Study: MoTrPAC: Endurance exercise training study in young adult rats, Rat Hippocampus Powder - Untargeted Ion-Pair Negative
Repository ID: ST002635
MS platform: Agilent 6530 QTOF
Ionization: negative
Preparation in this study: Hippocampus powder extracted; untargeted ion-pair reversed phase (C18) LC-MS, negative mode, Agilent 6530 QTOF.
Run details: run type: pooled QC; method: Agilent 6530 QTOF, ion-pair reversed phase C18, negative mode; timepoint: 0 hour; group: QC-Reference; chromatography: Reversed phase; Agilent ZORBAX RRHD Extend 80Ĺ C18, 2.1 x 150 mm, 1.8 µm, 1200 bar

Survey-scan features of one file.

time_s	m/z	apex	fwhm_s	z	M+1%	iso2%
987	599.369	4.6e3	16	1	37	-
988	996.741	8.3e3	43	-	-	-
991	269.249	3.1e4	6	1	22	-
991	978.594	2.9e4	7	1	57	21
991	915.599	2.5e4	7	1	70	27
991	351.252	1.4e4	6	1	26	-
991	354.226	1.1e4	6	1	26	-
991	741.809	7.2e3	43	-	-	-
991	1166.696	6.8e3	43	1	20	13
991	436.230	5.4e3	7	1	29	-
991	433.255	5.4e3	7	1	24	-
992	656.832	6.0e3	44	-	-	-
994	911.764	8.0e3	45	1	11	-
994	571.854	5.2e3	43	-	-	-
996	1081.719	8.3e3	43	-	-	-
997	472.004	4.5e3	40	-	-	-
998	295.264	1.3e4	7	1	17	-
998	826.786	7.4e3	44	-	-	-
1003	765.559	4.5e3	30	1	48	-
1004	982.990	3.2e5	4	1	20	4
1004	980.015	1.4e5	4	1	23	4
1004	59.015	6.7e3	22	-	-	-
1005	417.322	7.1e3	8	1	31	-
1006	636.337	1.4e4	7	1	41	10
1006	806.291	7.7e3	7	1	31	8
1006	633.362	5.9e3	8	1	37	-
1007	551.359	4.4e4	7	1	30	8
1007	614.355	3.6e4	8	1	42	9
1007	721.315	7.5e3	7	1	40	14
1007	891.269	5.0e3	7	1	34	-
1007	976.246	4.5e3	7	1	35	-
1010	283.265	1.5e4	8	-	-	-
1010	365.267	6.8e3	7	-	-	-
1011	761.582	6.7e3	30	-	-	-
1012	764.556	8.6e3	31	-	-	-
1012	640.371	7.8e3	8	1	37	16
1012	734.509	5.5e3	12	-	-	-
1013	577.374	8.2e3	8	1	39	-
1014	790.586	4.2e3	25	1	62	-
1015	727.644	1.1e4	17	1	59	28
1016	730.621	2.7e4	16	1	58	24
1016	667.625	1.7e4	15	1	55	25
1016	863.576	8.6e3	12	1	50	-
1016	787.612	5.7e3	20	1	58	55
1017	861.565	1.1e4	8	1	47	-
1017	856.570	8.6e3	9	-	-	-
1017	858.585	7.9e3	8	-	-	-
1017	727.592	7.5e3	22	1	64	35
1017	860.549	7.0e3	8	-	-	-
1017	806.621	4.8e3	19	-	-	-
1017	819.551	4.8e3	24	1	48	-
1020	1081.825	4.6e3	11	-	-	-
1024	448.274	7.0e3	9	-	-	-
1024	535.223	6.9e3	5	1	27	-
1024	1080.821	6.0e3	5	-	-	-
1024	953.900	6.0e3	5	1	37	-
1024	614.251	4.6e3	5	-	-	-
1024	1030.876	4.4e3	6	-	-	-
1026	615.534	3.6e4	6	1	41	9
1026	593.552	1.8e4	6	1	45	13
1026	697.537	6.9e3	7	1	50	-
1027	700.513	5.3e3	6	1	46	-
1028	309.281	2.0e5	8	1	22	3
1028	479.236	6.8e3	8	-	-	-
1029	394.258	3.6e4	7	1	26	4
1029	391.283	3.4e4	8	1	28	5
1029	641.550	1.7e4	6	1	50	16
1029	619.567	1.2e4	6	1	45	-
1029	473.286	1.2e4	8	1	27	8
1029	476.261	1.1e4	9	1	29	-
1029	977.912	8.5e3	9	1	65	39
1029	723.554	4.3e3	7	1	52	-
1029	558.266	4.2e3	8	-	-	-
1030	731.537	5.6e3	22	1	45	-
1034	463.289	9.5e3	7	1	28	-
1034	409.311	5.6e3	8	1	32	-
1035	621.400	4.3e3	8	1	47	19
1036	861.563	2.0e4	25	-	-	-
1044	861.599	1.6e4	17	-	-	-
1044	297.280	1.0e4	7	1	20	-
